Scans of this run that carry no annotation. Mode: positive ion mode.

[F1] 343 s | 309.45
  Ion m/z Rel. Int.
===================
    59.11       328
    61.09       111
   102.16       466
   103.14       667
   113.14       185
   120.20      1000
   131.16       145
   136.21       280
   163.22       287
   180.28       971
   200.27       282
   232.33       231
   249.37       534
   260.35       315
   277.39       440
   278.38       206
   292.41       297
   309.45       769
   309.49       881
   309.53       582

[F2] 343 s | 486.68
  Ion m/z Rel. Int.
===================
   373.46       196
   373.50       426
   387.53       293
   391.53       344
   401.48       171
   405.52       411
   405.56       502
   419.51       254
   419.55       275
   423.55       343
   423.58       293
   433.54       318
   433.58       760
   433.61       366
   451.57       616
   451.61      1000
   452.61       393
   469.60       350
   469.64       427
   486.68       363
   486.71       262
   486.74       145

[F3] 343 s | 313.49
  Ion m/z Rel. Int.
===================
    81.15       152
    91.14       138
    97.11       213
   107.19       163
   111.14       222
   113.15       182
   121.22       134
   123.24       156
   141.18       273
   145.25       163
   157.19       212
   159.20       145
   189.28       148
   235.33       141
   236.33       148
   249.41       150
   268.38       135
   282.38       251
   295.47       337
   296.41       211
   297.43       149
   313.49      1000

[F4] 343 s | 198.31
  Ion m/z Rel. Int.
===================
    55.07        65
    57.02       129
    93.16       138
    95.18       106
   104.87        35
   110.17        80
   116.08       130
   120.20       131
   121.18       130
   124.20      1000
   138.20        98
   138.23       364
   152.26        95
   159.15        42
   166.25       631
   173.54        96
   180.28       108
   189.95        39
   198.29       148
   198.31       521
   198.34       197
   198.38       117

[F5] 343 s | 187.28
  Ion m/z Rel. Int.
===================
    67.12       104
    79.13       134
    81.15      1000
    85.15       213
    88.11        60
    93.16       114
    95.14        68
    95.18        71
    99.18       271
   109.17       890
   127.20       632
   128.09        27
   137.20       573
   138.86        28
   141.23       563
   146.84        33
   146.85        40
   155.22       103
   169.16        48
   169.25       138
   187.28        95
   187.30        96

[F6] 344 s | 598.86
  Ion m/z Rel. Int.
===================
    83.13       107
   111.15        91
   124.20       260
   125.18       118
   142.23       319
   173.54       542
   184.28      1000
   202.31       247
   282.34        77
   393.49        82
   485.59       114
   485.62       107
   499.66        98
   545.71       191
   545.75       116
   546.70        88
   563.73       228
   564.73       121
   581.76        86
   581.81       155
   598.81       396
   598.86       100

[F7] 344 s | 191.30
  Ion m/z Rel. Int.
===================
    55.07        26
    69.10        28
    82.06        30
    91.14        57
   106.07       205
   131.22        76
   146.85        39
   147.23        57
   148.25        79
   149.24       102
   150.10        77
   150.24        50
   150.28       192
   163.24        47
   176.31        64
   191.26        67
   191.27        87
   191.30       142
   191.31       156
   191.33       260
   191.34       346
   191.35      1000

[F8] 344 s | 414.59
  Ion m/z Rel. Int.
===================
    85.11       347
   185.21       346
   203.24       471
   273.38       244
   301.41       264
   319.40       173
   319.43       324
   331.28       170
   333.43       250
   333.46       485
   347.46       323
   351.46       280
   351.49       386
   361.49       567
   365.45       168
   365.48       281
   379.48       420
   379.51      1000
   397.51       357
   397.54       720
   414.59       327
   414.64       393

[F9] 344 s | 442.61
  Ion m/z Rel. Int.
===================
   315.43       168
   329.43       272
   343.46       176
   347.46       244
   361.45       100
   361.49       321
   365.49       181
   375.48       278
   379.51       333
   389.51       401
   389.54       308
   393.51       231
   407.50        89
   407.54      1000
   407.57       302
   408.54       203
   425.57       559
   442.61       382

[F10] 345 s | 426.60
  Ion m/z Rel. Int.
===================
   285.36       113
   285.39       213
   313.42       281
   331.41       102
   331.45       282
   345.48       365
   359.47       236
   363.50       283
   373.50       415
   391.49       333
   391.53      1000
   391.56       225
   392.53       211
   408.57       239
   409.56       840
   426.56       295
   426.60       610
   426.64       590
   426.67       118

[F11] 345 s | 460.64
  Ion m/z Rel. Int.
===================
   173.54       285
   329.43       247
   347.46       392
   361.49       270
   365.45       105
   365.48       336
   375.48       246
   379.51       419
   393.47       101
   393.51       453
   397.54       258
   407.50       146
   407.54       622
   407.57       267
   411.54       220
   425.57      1000
   425.60       384
   426.57       241
   443.59       356
   460.66       507
   460.69       537
   460.73       216

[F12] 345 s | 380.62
  Ion m/z Rel. Int.
===================
   164.23        86
   176.27        50
   196.29        76
   316.43        41
   331.41        25
   345.48        75
   348.49        81
   349.49       123
   362.48        45
   362.52        79
   363.51       101
   363.51        98
   364.50        53
   380.51        78
   380.55       259
   380.58       576
   380.62      1000

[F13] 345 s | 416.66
  Ion m/z Rel. Int.
===================
    89.15       302
   103.14        23
   117.17      1000
   118.17        43
   133.22       247
   161.24       116
   177.29        69
   335.48        33
   353.47        35
   363.50        51
   381.50        61
   381.53        78
   399.52        35
   399.56        40
   399.62       282
   400.62        55
   416.62        80
   416.66       137

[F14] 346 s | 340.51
  Ion m/z Rel. Int.
===================
    88.13       703
    95.18       117
   175.28       182
   202.32       142
   203.31       286
   280.43       232
   304.49       133
   308.42       138
   322.45       128
   322.48       133
   322.52       191
   323.43       127
   323.47       151
   340.47       186
   340.51      1000
   340.55       745

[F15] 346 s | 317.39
  Ion m/z Rel. Int.
===================
   112.13       145
   140.16       499
   142.19        27
   172.21       400
   197.23        38
   200.24      1000
   201.24        41
   225.26        42
   228.26       192
   229.29        28
   257.31       504
   258.32        28
   285.34       116
   285.41        21
   317.39        65
   317.46       117
   317.50        45

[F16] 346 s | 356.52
  Ion m/z Rel. Int.
===================
   189.28       307
   217.30       333
   235.33       281
   263.35       413
   263.39       328
   277.38       485
   281.38       334
   291.37       318
   295.41       693
   305.40       424
   305.44       378
   309.40       414
   323.43      1000
   323.47       643
   341.46       600
   341.50       338

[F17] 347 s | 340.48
  Ion m/z Rel. Int.
===================
    88.13       577
   169.22        62
   175.29       168
   202.32       114
   203.31       263
   280.43       186
   304.49       229
   305.44       124
   308.42       176
   322.45       148
   322.52       224
   323.43       144
   323.47       193
   340.48       188
   340.51      1000
   340.55       965
   340.59       178

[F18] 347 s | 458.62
  Ion m/z Rel. Int.
===================
   331.41       110
   345.44       292
   345.48       240
   363.47       291
   373.46       142
   377.50       332
   387.53       245
   391.49       233
   395.53       342
   405.52       427
   405.56       525
   409.52       296
   409.55       249
   423.55      1000
   423.58       829
   441.58       499
   441.61       345
   458.65       229
   458.68       193
   458.71       215

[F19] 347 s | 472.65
  Ion m/z Rel. Int.
===================
   345.48       276
   359.47       337
   377.46       108
   377.50       354
   391.53       406
   405.48       122
   405.52       359
   409.55       346
   419.51       118
   419.55       644
   419.59       344
   423.51       149
   423.55       289
   437.54       282
   437.58      1000
   437.61       419
   438.58       288
   455.61       534
   456.61       219
   472.65       241
   472.68       384
   472.71       110

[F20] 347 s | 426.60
  Ion m/z Rel. Int.
===================
    85.11       136
    99.14       333
   101.16      1000
   129.22       280
   169.22        99
   173.22       257
   287.38       181
   315.43       189
   333.43       226
   347.46       264
   347.49       229
   365.48       295
   375.48       241
   375.52       382
   379.48       188
   393.51       677
   393.54       523
   411.54       447
   411.57       333

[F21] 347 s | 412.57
  Ion m/z Rel. Int.
===================
    69.10       188
    85.11       210
   155.22       884
   173.54       356
   185.21       317
   203.24       417
   317.42       409
   331.45       451
   335.45       394
   349.47       452
   359.47       415
   359.50       408
   377.50       777
   377.52       445
   377.54       366
   395.53      1000
   395.56       370
   412.57       812
   412.60       636
   412.64       888

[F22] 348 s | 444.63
  Ion m/z Rel. Int.
===================
   305.40       340
   319.40       156
   319.43       224
   333.43       344
   347.46       288
   351.46       479
   365.49       545
   375.52       222
   379.48       516
   383.51       479
   393.51       583
   393.54       567
   397.51       387
   411.54      1000
   411.57       679
   429.56       353
   429.60       257

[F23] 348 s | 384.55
  Ion m/z Rel. Int.
===================
   103.14       273
   243.34       278
   275.36       263
   289.39       405
   303.42       453
   317.42       250
   321.45       408
   331.45       421
   335.44       251
   349.47       898
   349.51       285
   366.48       316
   366.52       280
   367.50      1000
   368.50       290
   384.55       564
   384.60       478

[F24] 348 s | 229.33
  Ion m/z Rel. Int.
===================
    55.07       121
    79.13       119
    81.15        60
    85.11        29
    91.14        34
    95.14        46
    95.18        69
   105.17       141
   107.16       106
   109.17       127
   115.15        52
   123.20       264
   133.20       113
   137.20       323
   151.23       806
   169.25      1000
   179.25       241
   197.28       239
   215.30        46

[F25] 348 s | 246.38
  Ion m/z Rel. Int.
===================
    55.07        54
    79.13        57
   105.17        67
   107.16        60
   109.17        43
   115.15        26
   123.20       136
   133.20        43
   137.20       164
   151.23       508
   169.25      1000
   179.25       198
   186.33        41
   197.28       716
   215.30       123
   229.33        35
   246.39        71
   246.43        98

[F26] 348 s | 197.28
  Ion m/z Rel. Int.
===================
    55.07       454
    79.13       369
    81.11        56
    81.15       221
    85.11        37
    91.14       130
    95.14       157
    95.18       153
   101.12        22
   105.17       221
   107.16       229
   109.17       336
   123.17        26
   123.20       427
   133.20       206
   137.20       696
   151.23      1000
   169.25       540
   179.25       287
   197.28       112
   197.36       128

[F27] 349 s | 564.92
  Ion m/z Rel. Int.
===================
    87.13       117
    89.15      1000
    90.15        33
   130.21        25
   131.20        49
   133.22       800
   134.22        47
   173.54        58
   175.27        39
   177.29       244
   221.36        58
   265.43        25
   283.46        39
   309.50        23
   327.53        22
   353.57        28
   503.81        38
   547.88       497
   548.88       220
   564.92       219

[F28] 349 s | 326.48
  Ion m/z Rel. Int.
===================
    74.10       163
    95.18       218
   175.28       194
   189.28       193
   203.31       232
   248.37       187
   266.40       255
   280.43       384
   291.41       212
   294.39       291
   308.42       208
   308.45       196
   309.44       230
   326.45       220
   326.48      1000
   326.52       317
   326.56       540

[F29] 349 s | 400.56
  Ion m/z Rel. Int.
===================
   289.39       314
   293.39       250
   303.42       278
   307.39       300
   307.42       401
   317.42       227
   321.45       415
   335.41       137
   335.44       359
   339.44       274
   339.48       337
   349.47       555
   353.44       201
   353.47       238
   367.47       439
   367.50      1000
   385.49       240
   385.53       611

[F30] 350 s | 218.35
  Ion m/z Rel. Int.
===================
    71.12        24
    95.18       144
    97.16       438
   113.21       184
   115.19        97
   143.21        36
   151.23        28
   155.26      1000
   173.12        38
   173.24        65
   173.54        28
   177.15        34
   183.28        23
   200.15        32
   201.15       479
   201.31       123
   218.30        31
   218.33        94
   218.37        50
   218.41       155

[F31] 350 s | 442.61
  Ion m/z Rel. Int.
===================
   173.54       226
   301.41       203
   329.43       295
   347.46       326
   361.49       395
   365.49       269
   375.48       356
   379.51       417
   389.51       429
   389.55       316
   393.51       309
   407.50       147
   407.54      1000
   407.57       467
   425.57       750
   425.60       223
   442.61       514

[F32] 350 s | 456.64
  Ion m/z Rel. Int.
===================
   343.46       256
   357.49       242
   361.49       312
   375.52       427
   385.51       240
   389.51       291
   393.54       293
   403.54       564
   403.57       343
   407.50       161
   407.54       272
   421.53       406
   421.57      1000
   421.60       282
   422.57       308
   439.60       594
   456.64       427
   456.68       220

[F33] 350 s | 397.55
  Ion m/z Rel. Int.
===================
   217.30       328
   273.38       378
   317.45       368
   334.46       339
   335.48       337
   345.48       446
   363.47       470
   363.50      1000
   365.50       456
   366.48       328
   380.51       786
   381.50       406
   381.53       791
   397.56       415
   397.59       792
   397.63       584

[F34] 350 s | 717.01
  Ion m/z Rel. Int.
===================
    84.13       163
   122.18       126
   144.21      1000
   150.20       271
   173.54       315
   180.28       137
   182.26       703
   210.29       353
   227.33       222
   255.35       341
   269.38       454
   287.41       107
   323.48       106
   353.49       154
   370.53       154
   430.61       114
   624.87       211
   656.93       381
   657.94       127
   684.96       557
   685.96       282
   717.01       261

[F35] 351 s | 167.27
  Ion m/z Rel. Int.
===================
    57.09        31
    67.12        26
    71.12        62
    79.13        39
    81.15        39
    85.04       132
    93.16        27
    95.14      1000
    99.14        54
   103.07        34
   107.16        32
   107.19        66
   109.17       828
   149.24        52
   167.27        80
   167.32       112

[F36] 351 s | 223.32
  Ion m/z Rel. Int.
===================
    55.07        47
    93.16        62
   107.16       107
   107.19        58
   114.08        71
   115.15        26
   117.19        60
   121.15        29
   121.18       244
   135.21       233
   142.10        39
   145.21        58
   149.21      1000
   160.13        22
   163.24       271
   181.27        92
   182.37        59
   191.26        79
   205.29        50
   223.32       224
   223.33        43
   223.40        63

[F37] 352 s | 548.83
  Ion m/z Rel. Int.
===================
    87.13        73
    89.15        96
   103.14      1000
   103.18        55
   133.22        94
   147.21       101
   173.54        73
   235.35        62
   467.58        59
   467.62        80
   477.61        58
   481.61       117
   485.74        75
   495.64        64
   496.65        57
   513.67       119
   516.71       106
   530.74        65
   531.72       125
   531.79        80
   548.76       309
   548.83        97

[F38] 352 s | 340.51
  Ion m/z Rel. Int.
===================
    80.13       214
    88.13       196
    95.18       126
   140.21       105
   161.26        87
   166.25       116
   174.30        68
   182.23        42
   202.32       135
   208.23        58
   220.35        91
   234.38        94
   262.40       130
   280.43       788
   281.44       105
   294.46        85
   340.51      1000
   340.55        90

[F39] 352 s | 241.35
  Ion m/z Rel. Int.
===================
    55.07       104
    93.16       223
   107.16       284
   109.14        69
   111.15       362
   121.15        83
   121.18       585
   125.18       376
   135.21       742
   139.18        70
   139.21       227
   149.21       950
   163.24      1000
   167.24       585
   181.23       288
   181.27       664
   191.26       469
   201.15       638
   209.29       519
   223.32       901
   241.35       239
   241.43       269

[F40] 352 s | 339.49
  Ion m/z Rel. Int.
===================
    80.13       199
    88.13       340
    95.18       168
   140.21       136
   161.26       125
   166.25       121
   202.32       192
   203.31       107
   217.20        38
   220.35       115
   262.40       199
   280.43      1000
   294.46       120
   307.43       110
   322.45       136
   339.36        44
   339.49       135
   339.53       113

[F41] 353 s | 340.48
  Ion m/z Rel. Int.
===================
    80.13       135
    88.13       277
    95.18       148
   140.21        84
   161.26        78
   166.25        78
   202.32       125
   203.31        72
   220.35        71
   234.38        65
   248.37        68
   262.40       108
   280.43       609
   294.46        74
   340.51      1000
   340.55        60

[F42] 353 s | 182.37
  Ion m/z Rel. Int.
===================
    55.11       146
    55.98         8
    57.00         9
    83.17       191
    93.16        12
    95.18        39
   100.21       146
   110.17        13
   114.08        45
   117.09        13
   122.18        12
   123.20        18
   124.20        47
   132.11        10
   141.23        20
   146.84        13
   146.85        13
   164.27        18
   173.54        17
   182.26        18
   182.30        36
   182.37      1000

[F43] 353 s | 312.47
  Ion m/z Rel. Int.
===================
    59.11       202
   101.16       113
   103.18        44
   117.17      1000
   161.24        59
   234.31        40
   277.38        35
   280.36        37
   280.40        45
   294.46        33
   295.41        45
   295.43        31
   312.45        55
   312.49        38
   312.50        74
   312.53       203

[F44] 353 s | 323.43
  Ion m/z Rel. Int.
===================
    84.13       221
   116.19        27
   120.20      1000
   121.18        81
   131.18        40
   144.21        82
   163.24        47
   180.28       792
   186.28        53
   246.36        71
   291.42        22
   306.44        91
   323.48       117
   323.52        21

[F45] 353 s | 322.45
  Ion m/z Rel. Int.
===================
    84.13       195
   116.19        28
   120.20      1000
   121.18        86
   131.18        32
   144.21        91
   163.24        47
   180.28       774
   186.28        58
   246.36        75
   291.42        26
   306.44        74
   322.45        54
   322.48       116
   322.52       284
   322.56        67

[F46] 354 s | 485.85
  Ion m/z Rel. Int.
===================
   114.20        85
   227.40        59
   242.41       112
   259.46        84
   355.61        62
   372.65       134
   373.50        65
   405.52        78
   405.56        50
   419.51        46
   419.55        73
   423.55        51
   433.58       131
   451.57       113
   451.61       207
   451.64        72
   467.82        36
   469.60        52
   469.64        99
   485.70        48
   485.82        62
   485.85      1000

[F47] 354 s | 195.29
  Ion m/z Rel. Int.
===================
    79.13       167
    85.11       293
    89.15       257
    93.16       225
   107.19       234
   109.17       112
   111.15       516
   121.18       116
   121.22       141
   131.22       131
   135.18        87
   135.21       409
   140.17       335
   149.24       686
   154.20       475
   157.20        94
   173.54       124
   177.27       225
   182.22       125
   195.27       153
   195.28       144
   195.29      1000

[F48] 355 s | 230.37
  Ion m/z Rel. Int.
===================
    85.11        46
    93.16        30
   107.19        55
   112.22        28
   135.21        74
   149.24       255
   155.22        29
   167.27        28
   173.54        79
   174.28        55
   177.27       237
   195.29      1000
   213.32       210
   230.37        33
   230.38        94
   230.40        30
   230.42        29

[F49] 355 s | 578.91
  Ion m/z Rel. Int.
===================
    87.13       267
    89.15       819
    90.15        86
   103.14      1000
   121.21        94
   131.20       100
   133.22       536
   147.21       137
   173.54       531
   177.29       146
   180.28       123
   207.33        78
   279.45       170
   543.69       122
   561.72        94
   561.76        93
   561.81       102
   561.87       380
   562.76        80
   562.87       197
   578.81       298
   578.91       258

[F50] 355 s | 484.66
  Ion m/z Rel. Int.
===================
   372.65       326
   373.46       222
   373.50       375
   387.53       317
   391.49       331
   391.53       396
   401.48       169
   405.52       338
   405.56       362
   419.51       245
   419.55       339
   423.55       354
   423.58       306
   433.54       356
   433.58       674
   437.58       315
   451.57       717
   451.61      1000
   468.65       169
   469.60       446
   469.64       500

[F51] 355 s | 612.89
  Ion m/z Rel. Int.
===================
   110.17        46
   111.15        22
   124.20       124
   125.18       152
   128.20        33
   142.23       258
   166.25        32
   170.25       125
   173.54        45
   184.28      1000
   185.28        90
   216.34        89
   612.86        20

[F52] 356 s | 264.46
  Ion m/z Rel. Int.
===================
    58.12        78
    69.14        36
    91.14       631
   129.22        30
   135.18        25
   163.24        24
   172.30       306
   173.54        28
   204.30        33
   204.34        46
   232.33        33
   232.36        61
   233.36        25
   264.38        60
   264.42       181
   264.46      1000
   264.49        26

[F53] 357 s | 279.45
  Ion m/z Rel. Int.
===================
    72.15      1000
   120.20       940
   122.22        49
   132.23        53
   146.85        26
   149.17        76
   159.24        43
   180.28       978
   201.25        66
   219.27       216
   219.37        52
   220.28        36
   234.34        53
   247.35        61
   248.34        50
   262.37       106
   279.37       616
   279.40       149
   279.41       423
   279.45       147
   279.49       101

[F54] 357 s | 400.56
  Ion m/z Rel. Int.
===================
   155.22       415
   195.26       299
   213.29       437
   231.32       786
   289.36       123
   289.39       298
   303.42       252
   307.42       406
   321.45       379
   335.44       413
   339.48       330
   349.47       520
   353.44       202
   353.47       311
   367.47       442
   367.50      1000
   385.49       256
   385.53       456

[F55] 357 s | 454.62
  Ion m/z Rel. Int.
===================
   313.42       334
   341.44       317
   345.48       302
   359.47       387
   373.50       479
   373.53       333
   377.50       318
   391.53       517
   401.52       432
   401.56       482
   405.52       367
   419.55      1000
   419.59       666
   436.77       182
   437.58       871
   437.62       480
   454.62       918
   454.66       816
   454.69       473
   454.80       891

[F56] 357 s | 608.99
  Ion m/z Rel. Int.
===================
    87.13       134
    89.15      1000
    90.15        38
   117.21        22
   131.20        44
   133.22       832
   134.22        35
   173.54        26
   175.27        33
   177.29       266
   178.29        22
   221.36        64
   265.43        30
   283.46        26
   309.50        25
   353.57        29
   547.88        36
   591.94       521
   592.95       183
   608.99       285

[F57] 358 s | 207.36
  Ion m/z Rel. Int.
===================
    57.09        73
    59.11       306
    73.14      1000
    85.04       326
   103.07        61
   109.17        42
   119.20        26
   126.11        72
   131.24        31
   144.14        49
   179.28       122
   190.27        34
   207.31        76
   207.32        29

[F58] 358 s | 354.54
  Ion m/z Rel. Int.
===================
   259.35       180
   273.38       130
   277.38       155
   280.43       182
   291.41       154
   294.46       752
   319.43       252
   319.47       158
   322.45       329
   336.48       148
   337.46       274
   337.50       148
   354.50       360
   354.54      1000
   354.58       395
   354.61       587

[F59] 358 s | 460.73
  Ion m/z Rel. Int.
===================
    89.15       304
   117.17      1000
   118.17        44
   133.22       254
   161.24       119
   173.55        38
   177.29        82
   347.46        37
   365.48        46
   379.51        48
   393.51        35
   397.54        34
   407.54        60
   425.56        96
   425.60        37
   426.57        44
   443.69       237
   444.69        52
   460.66        29
   460.69        65
   460.73       182

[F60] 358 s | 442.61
  Ion m/z Rel. Int.
===================
   303.42       275
   331.41       184
   331.45       360
   345.48       283
   349.47       388
   359.47       284
   363.50       448
   373.50       271
   377.46       130
   377.50       388
   381.50       234
   381.53       351
   391.53       632
   395.53       318
   409.52       432
   409.55      1000
   410.56       249
   427.58       568

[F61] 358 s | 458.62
  Ion m/z Rel. Int.
===================
   345.44       283
   345.48       336
   359.51       259
   363.47       428
   373.46       181
   377.50       423
   391.49       370
   391.53       295
   395.53       422
   405.52       426
   405.56       527
   409.52       258
   423.55      1000
   423.58       798
   441.58       417
   441.61       335
   458.65       248
   458.68       274
   458.71       139

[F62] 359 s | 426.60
  Ion m/z Rel. Int.
===================
   103.14       756
   113.14       160
   131.16       138
   163.22       638
   313.42       239
   331.45       351
   345.48       389
   359.47       296
   363.50       420
   373.50       396
   377.50       315
   391.53      1000
   391.56       308
   408.57       331
   408.61       242
   409.56       916
   426.56       241
   426.60       659
   426.63       660
   426.67       167

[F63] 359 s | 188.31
  Ion m/z Rel. Int.
===================
    55.07        85
    55.11       546
    69.14       317
    83.17      1000
    86.18        67
    93.16       121
    95.18        72
   110.21       112
   111.19       636
   121.18        65
   128.23       296
   138.23       166
   139.21       770
   156.26       886
   157.24       175
   171.27        67
   174.28       280

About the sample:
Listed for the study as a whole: Synechococcus, environmental samples
Acquired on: Orbitrap ID-X
This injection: method: Orbitrap ID-X, positive mode, MS2; extract: PPL solid-phase extraction
Project: DOM Interlab-LCMS 2021 - lab13
Keywords: DOM, Interlab study
Accession: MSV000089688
